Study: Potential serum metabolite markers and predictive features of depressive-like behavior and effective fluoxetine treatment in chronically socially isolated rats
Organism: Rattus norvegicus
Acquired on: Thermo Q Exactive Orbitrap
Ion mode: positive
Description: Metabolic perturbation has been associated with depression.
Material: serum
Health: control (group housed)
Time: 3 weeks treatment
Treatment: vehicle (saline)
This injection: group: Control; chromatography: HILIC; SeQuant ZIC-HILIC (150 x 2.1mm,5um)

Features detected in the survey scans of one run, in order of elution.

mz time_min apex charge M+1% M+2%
219.0825 16.70 1.7e5 - - -
214.6466 16.70 5.7e4 - - -
146.1650 16.70 5.5e4 - - -
94.0619 16.70 2.9e4 - - -
100.0789 16.70 2.4e4 - - -
118.0860 16.75 1.6e6 - - -
221.1490 16.75 6.2e5 - - -
337.1708 16.75 2.5e5 - - -
179.1280 16.81 9.0e5 2 14 -
209.1279 16.81 8.7e5 - - -
357.2487 16.81 4.1e5 1 28 -
74.0599 16.81 3.9e5 - - -
242.6414 16.81 3.2e5 - - -
110.0711 16.81 2.6e5 - - -
160.0966 16.81 1.3e5 - - -
188.1390 16.81 1.0e5 - - -
178.0583 16.81 7.0e4 - - -
136.0755 16.81 6.9e4 - - -
92.1100 16.81 2.8e4 - - -
115.0694 16.81 2.7e4 - - -
191.0763 16.86 1.4e6 1 8 -
112.0755 16.86 8.9e5 - - -
169.0943 16.86 8.9e5 - - -
154.1232 16.86 6.6e5 - - -
90.0944 16.86 6.0e5 - - -
101.1072 16.86 5.4e5 - - -
102.0912 16.86 5.1e5 - - -
347.1367 16.86 4.3e5 - - -
227.1132 16.86 3.5e5 - - -
60.0446 16.86 3.5e5 - - -
111.0914 16.86 3.1e5 - - -
136.0997 16.86 2.3e5 - - -
524.3702 16.86 2.3e5 - - -
61.0286 16.86 2.3e5 - - -
496.3385 16.86 2.1e5 - - -
369.2483 16.86 2.1e5 - - -
85.0649 16.86 1.8e5 - - -
258.1093 16.86 1.8e5 - - -
74.0232 16.86 1.8e5 - - -
399.1433 16.86 1.6e5 - - -
527.2500 16.86 1.4e5 - - -
113.0595 16.86 1.1e5 - - -
315.1870 16.86 1.1e5 - - -
477.2690 16.86 1.1e5 - - -
520.3386 16.86 1.0e5 - - -
242.0580 16.86 1.0e5 - - -
85.0775 16.86 9.5e4 - - -
331.1642 16.86 9.5e4 - - -
279.1543 16.86 9.3e4 - - -
94.0650 16.86 6.7e4 - - -
782.5652 16.86 6.0e4 - - -
280.0912 16.86 6.0e4 - - -
126.0660 16.86 5.6e4 - - -
231.0646 16.86 5.5e4 - - -
207.0510 16.86 5.3e4 - - -
105.0444 16.86 4.8e4 - - -
786.5963 16.86 4.6e4 - - -
80.0368 16.86 4.3e4 - - -
293.2174 16.92 1.6e6 1 12 -
147.1030 16.92 4.0e5 - - -
359.1631 16.92 2.7e5 - - -
247.0369 16.92 2.4e5 - - -
315.1992 16.92 2.1e5 - - -
154.1297 16.92 1.2e5 - - -
369.1186 16.92 1.0e5 - - -
301.2315 16.92 1.0e5 - - -
67.0542 16.92 9.2e4 - - -
171.1125 16.92 8.8e4 - - -
272.1708 16.92 7.4e4 - - -
147.0760 16.92 6.5e4 - - -
82.0650 16.92 5.3e4 - - -
128.0815 16.92 3.8e4 - - -
199.0904 16.92 3.5e4 - - -
202.1223 16.92 3.4e4 - - -
113.9633 16.92 3.3e4 - - -
808.5800 16.92 2.8e4 - - -
184.1077 16.97 8.9e4 - - -
147.1257 16.97 7.2e4 - - -
142.0860 16.97 5.8e4 - - -
337.1807 16.97 5.8e4 - - -
537.2059 16.97 5.1e4 - - -
178.1223 16.97 5.1e4 - - -
167.0447 16.97 3.7e4 - - -
760.5787 16.97 3.4e4 - - -
255.1334 16.97 3.2e4 - - -
518.3201 16.97 2.4e4 - - -
380.2547 16.97 2.3e4 - - -
72.0807 17.03 3.2e5 - - -
525.3731 17.03 6.7e4 - - -
351.2114 17.03 4.7e4 - - -
173.1283 17.03 3.5e4 - - -
546.3517 17.03 3.3e4 - - -
170.1285 17.03 3.3e4 - - -
205.1542 17.08 9.0e5 - - -
123.5940 17.08 5.0e5 - - -
268.1624 17.08 1.3e5 - - -
155.1177 17.08 9.3e4 - - -
247.1776 17.08 7.6e4 - - -
117.1020 17.08 6.3e4 - - -
310.1682 17.08 5.3e4 - - -
138.0540 17.08 4.9e4 - - -
127.0863 17.08 4.8e4 - - -
203.1499 17.08 4.0e4 - - -
132.1017 17.14 1.3e6 1 8 -
90.0548 17.14 1.2e6 - - -
61.0398 17.14 6.9e5 - - -
130.1588 17.14 6.8e5 - - -
74.0600 17.14 5.3e5 - - -
173.0781 17.14 2.8e5 - - -
121.0682 17.14 2.6e5 - - -
263.1107 17.14 2.3e5 - - -
260.1961 17.14 1.2e5 - - -
187.1439 17.14 1.1e5 - - -
238.1090 17.14 4.2e4 - - -
163.0306 17.14 3.2e4 - - -
143.0811 17.14 3.1e4 - - -
159.1126 17.14 3.0e4 - - -
178.0860 17.14 2.5e4 - - -
135.0875 17.14 2.5e4 - - -
172.0966 17.14 2.3e4 - - -
133.0634 17.14 1.9e4 - - -
128.0704 17.19 8.3e5 1 7 -
204.1338 17.19 6.7e5 - - -
226.1156 17.19 3.7e5 - - -
190.1560 17.19 1.6e5 - - -
133.1035 17.19 1.5e5 - - -
279.2019 17.19 7.6e4 - - -
141.1019 17.19 4.6e4 - - -
246.1330 17.19 3.4e4 - - -
582.2908 17.19 3.3e4 - - -
319.1602 17.19 3.3e4 - - -
203.2227 17.19 3.2e4 - - -
178.0707 17.19 2.9e4 - - -
154.0860 17.19 2.8e4 - - -
83.0730 17.19 2.4e4 - - -
71.0128 17.19 2.0e4 - - -
151.0860 17.19 2.0e4 - - -
156.0717 17.19 1.9e4 - - -
265.1863 17.25 1.1e6 - - -
164.0736 17.25 8.8e5 - - -
102.0548 17.25 5.1e5 1 5 -
189.1667 17.25 3.3e5 - - -
189.1481 17.25 2.4e5 - - -
319.1055 17.25 1.7e5 - - -
233.0214 17.25 1.7e5 - - -
331.1320 17.25 1.2e5 - - -
287.1682 17.25 1.0e5 - - -
117.0670 17.25 8.7e4 - - -
262.1390 17.25 4.0e4 - - -
170.1173 17.25 2.6e4 - - -
182.0090 17.25 2.5e4 - - -
140.0704 17.25 2.4e4 - - -
188.0705 17.25 2.3e4 - - -
242.1023 17.25 2.1e4 - - -
192.1380 17.25 2.1e4 - - -
83.0437 17.25 2.1e4 - - -
210.1120 17.25 2.1e4 - - -
177.0607 17.30 6.8e5 - - -
83.0580 17.30 5.2e5 - - -
155.0788 17.30 4.2e5 - - -
144.1381 17.30 4.1e5 - - -
133.0900 17.30 9.7e4 - - -
97.0759 17.30 9.6e4 - - -
228.1700 17.30 8.4e4 - - -
309.1504 17.30 8.1e4 - - -
187.1805 17.30 8.1e4 - - -
341.0874 17.30 7.2e4 - - -
128.1432 17.30 5.5e4 - - -
211.1411 17.30 5.4e4 - - -
156.1381 17.30 4.7e4 - - -
217.1043 17.30 3.9e4 - - -
729.8508 17.30 3.8e4 - - -
157.0970 17.30 3.5e4 - - -
68.0495 17.30 3.4e4 - - -
77.0911 17.30 2.7e4 - - -
167.0894 17.30 2.6e4 - - -
201.0725 17.30 2.5e4 - - -
75.0633 17.30 2.3e4 - - -
171.0763 17.30 1.9e4 - - -
244.1286 17.36 6.5e5 1 10 -
130.1589 17.36 6.2e5 - - -
123.0913 17.36 5.7e4 - - -
112.1119 17.36 3.3e4 - - -
137.1071 17.36 2.6e4 - - -
255.0032 17.36 2.4e4 - - -
139.1228 17.36 1.9e4 - - -
153.1132 17.42 3.1e5 - - -
156.0419 17.42 2.3e4 - - -
195.1602 17.53 9.5e4 - - -
213.0979 17.53 7.2e4 - - -
112.0994 17.53 5.8e4 - - -
130.1589 17.58 5.9e5 - - -
260.1712 17.58 3.5e4 - - -
81.0471 17.58 2.9e4 - - -
83.0805 17.64 4.3e4 - - -
163.1075 17.75 4.5e5 - - -
170.1650 17.75 2.6e5 - - -
145.0970 17.75 5.1e4 - - -
520.3102 17.75 3.6e4 - - -
140.0816 17.75 2.0e4 - - -
90.0549 17.86 9.5e5 - - -
130.1589 17.86 7.2e5 - - -
144.9820 17.92 8.4e5 - - -
151.6254 17.92 6.7e5 2 19 -
189.1343 17.92 2.7e5 - - -
246.1557 17.92 6.9e4 - - -
250.1772 17.92 5.4e4 - - -
302.2431 17.92 3.7e4 - - -
213.9826 17.92 2.4e4 - - -
101.0610 17.92 2.2e4 - - -
174.1122 17.92 2.0e4 - - -
134.0810 17.92 1.9e4 - - -
74.0600 17.97 5.8e5 - - -
114.0661 17.97 5.8e5 - - -
295.1494 17.97 1.5e5 1 15 -
208.0601 17.97 5.0e4 - - -
239.0966 17.97 3.2e4 - - -
245.0989 17.97 1.9e4 - - -
132.1018 18.03 1.1e6 - - -
84.0806 18.03 1.0e6 - - -
90.0549 18.03 9.9e5 - - -
60.0558 18.03 3.5e5 - - -
393.2967 18.03 7.8e4 1 28 -
88.0505 18.03 4.9e4 - - -
91.0946 18.03 3.9e4 - - -
123.0913 18.03 3.6e4 - - -
81.0472 18.03 3.2e4 - - -
383.3296 18.03 2.1e4 - - -
103.0582 18.03 2.0e4 - - -
83.0579 18.08 3.0e5 - - -
276.1660 18.08 1.0e5 - - -
189.0731 18.08 6.8e4 - - -
158.0810 18.08 1.9e4 - - -
104.1068 18.14 1.3e6 - - -
232.1400 18.14 6.6e5 - - -
331.1468 18.14 5.3e5 1 13 -
291.1544 18.14 3.8e5 - - -
353.1287 18.14 1.2e5 - - -
273.1438 18.14 6.9e4 - - -
317.1791 18.14 6.2e4 - - -
190.9790 18.14 3.3e4 - - -
144.9820 18.20 7.2e5 - - -
139.0977 18.20 7.1e5 1 5 -
75.0997 18.20 1.5e5 - - -
114.0549 18.20 1.0e5 - - -
122.0711 18.20 7.0e4 - - -
142.1225 18.20 5.6e4 - - -
222.1485 18.20 2.0e4 - - -
218.1494 18.25 3.5e4 - - -
106.0861 18.25 2.1e4 - - -
149.0231 18.31 2.0e4 - - -
130.1589 18.42 7.9e5 - - -
325.1599 18.42 5.7e4 - - -
201.9906 18.42 2.7e4 - - -
122.5470 18.42 2.4e4 - - -
144.9820 18.47 8.4e5 - - -
114.0661 18.47 5.7e5 - - -
128.0705 18.47 5.5e5 - - -
141.1133 18.47 3.1e5 - - -
248.1599 18.47 1.2e5 - - -
140.0681 18.47 5.6e4 - - -
143.1178 18.47 5.5e4 - - -
238.1115 18.47 4.9e4 - - -
100.0721 18.47 3.7e4 - - -
101.0726 18.47 2.8e4 - - -
155.0813 18.47 2.8e4 - - -
150.0912 18.47 2.7e4 - - -
156.1017 18.47 2.7e4 - - -
105.0698 18.47 2.5e4 - - -
151.0864 18.47 2.4e4 - - -
259.0897 18.47 2.1e4 - - -
238.0269 18.47 2.1e4 - - -
187.1262 18.47 2.0e4 - - -
238.1150 18.47 1.9e4 - - -
406.3282 18.47 1.9e4 - - -
112.0392 18.47 1.9e4 - - -
206.1517 18.53 9.7e5 2 19 -
161.1282 18.53 1.3e5 - - -
204.1340 18.53 5.8e4 - - -
75.0571 18.53 2.0e4 - - -
153.1020 18.53 1.9e4 - - -
246.1557 18.58 5.4e4 - - -
144.9820 18.69 6.6e5 - - -
130.1338 18.69 3.9e5 - - -
156.1494 18.69 3.1e5 - - -
113.1072 18.69 9.9e4 - - -
172.1442 18.69 4.7e4 - - -
783.5699 18.69 1.9e4 - - -
275.1709 18.75 7.7e4 - - -
173.1157 18.75 2.7e4 - - -
210.1334 18.75 2.0e4 - - -
117.1385 18.81 1.5e6 1 6 -
72.0808 18.81 7.0e5 1 4 -
126.1024 18.81 6.7e5 1 6 -
109.0759 18.81 1.8e5 - - -
69.0448 18.81 1.2e5 - - -
83.0404 18.81 4.2e4 - - -
236.0832 18.81 4.0e4 - - -
202.1912 18.81 3.2e4 - - -
209.9457 18.81 3.1e4 - - -
193.1432 18.81 2.1e4 - - -
304.1746 18.81 2.0e4 - - -
184.1443 18.81 2.0e4 - - -
201.0730 18.81 2.0e4 - - -
238.0824 18.81 1.9e4 - - -
132.0030 18.86 3.6e4 - - -
123.0912 18.86 3.0e4 - - -
362.9254 18.86 1.9e4 - - -
83.0397 18.91 3.4e4 - - -
154.0496 18.97 3.1e4 - - -
164.9203 18.97 2.9e4 - - -
239.0966 18.97 2.7e4 - - -
168.0653 18.97 2.4e4 - - -
88.0756 19.03 1.4e6 - - -
132.1017 19.03 1.2e6 - - -
116.0704 19.03 1.1e6 - - -
90.0549 19.03 1.0e6 - - -
84.0806 19.03 9.8e5 - - -
224.0833 19.03 8.6e5 - - -
130.1589 19.03 8.6e5 - - -
123.0551 19.03 8.3e5 - - -
144.9819 19.03 8.3e5 - - -
114.0661 19.03 5.9e5 - - -
171.1489 19.03 4.8e5 - - -
128.0704 19.03 4.2e5 - - -
207.0568 19.03 3.9e5 - - -
125.0151 19.03 3.4e5 - - -
114.0912 19.03 3.2e5 - - -
173.0782 19.03 3.2e5 1 8 -
166.0416 19.03 2.8e5 - - -
61.0286 19.03 1.9e5 - - -
146.1650 19.03 1.4e5 - - -
135.0026 19.03 1.3e5 - - -
226.9511 19.03 1.3e5 - - -
209.0539 19.03 1.2e5 - - -
125.1072 19.03 1.2e5 - - -
158.9638 19.03 1.0e5 - - -
110.0599 19.03 1.0e5 - - -
168.0386 19.03 1.0e5 - - -
127.0121 19.03 1.0e5 - - -
150.0581 19.03 9.8e4 - - -
122.0790 19.03 7.1e4 - - -
252.1258 19.03 6.1e4 - - -
181.0590 19.03 5.0e4 - - -
413.2651 19.03 4.2e4 - - -
216.9224 19.03 4.1e4 - - -
143.1540 19.03 4.0e4 - - -
137.0707 19.03 3.8e4 - - -
126.1276 19.03 3.2e4 - - -
222.0856 19.03 2.9e4 - - -
94.0619 19.03 2.7e4 - - -
136.0480 19.03 2.5e4 - - -
152.0259 19.03 2.4e4 - - -
160.0754 19.03 2.4e4 - - -
249.1051 19.03 2.2e4 - - -
245.0990 19.03 2.1e4 - - -
164.0666 19.03 2.1e4 - - -
172.1329 19.03 2.1e4 - - -
108.0573 19.03 2.0e4 - - -
153.0908 19.03 1.9e4 - - -
118.1225 19.03 1.9e4 - - -
874.4464 19.08 4.4e5 2 60 -
874.6969 19.08 3.6e5 2 55 -
874.1962 19.08 1.7e5 - - -
880.1926 19.08 7.1e4 - - -
317.2176 19.08 5.6e4 - - -
879.6905 19.08 2.9e4 - - -
82.9448 19.08 2.5e4 - - -
83.0710 19.08 2.2e4 - - -
188.1755 19.19 9.0e5 1 9 -
879.9410 19.19 4.9e4 2 83 -
104.1068 19.25 8.7e5 - - -
174.1598 19.25 3.6e4 - - -
169.1081 19.25 3.3e4 - - -
875.6986 19.25 3.1e4 - - -
132.1017 19.30 1.0e6 - - -
130.0861 19.30 4.0e5 - - -
83.0578 19.30 3.4e5 - - -
126.0548 19.30 4.1e4 - - -
202.1224 19.30 2.7e4 - - -
89.0595 19.30 2.3e4 - - -
121.9742 19.30 2.0e4 - - -
128.0619 19.30 1.9e4 - - -
107.9667 19.36 5.5e4 - - -
167.0894 19.36 2.2e4 - - -
232.1400 19.41 4.6e4 - - -
252.1257 19.47 3.5e4 - - -
83.0699 19.53 4.3e4 - - -
141.1132 19.58 2.4e5 - - -
126.0912 19.58 3.4e4 - - -
113.0837 19.64 2.5e5 1 10 -
161.1281 19.64 2.9e4 - - -
84.0573 19.69 4.2e5 - - -
136.0867 19.69 2.8e5 - - -
215.0348 19.69 2.7e5 - - -
60.0446 19.69 2.6e5 - - -
134.0686 19.69 1.2e5 - - -
270.9769 19.69 3.5e4 - - -
92.1101 19.69 2.1e4 - - -
582.2922 19.69 2.1e4 - - -
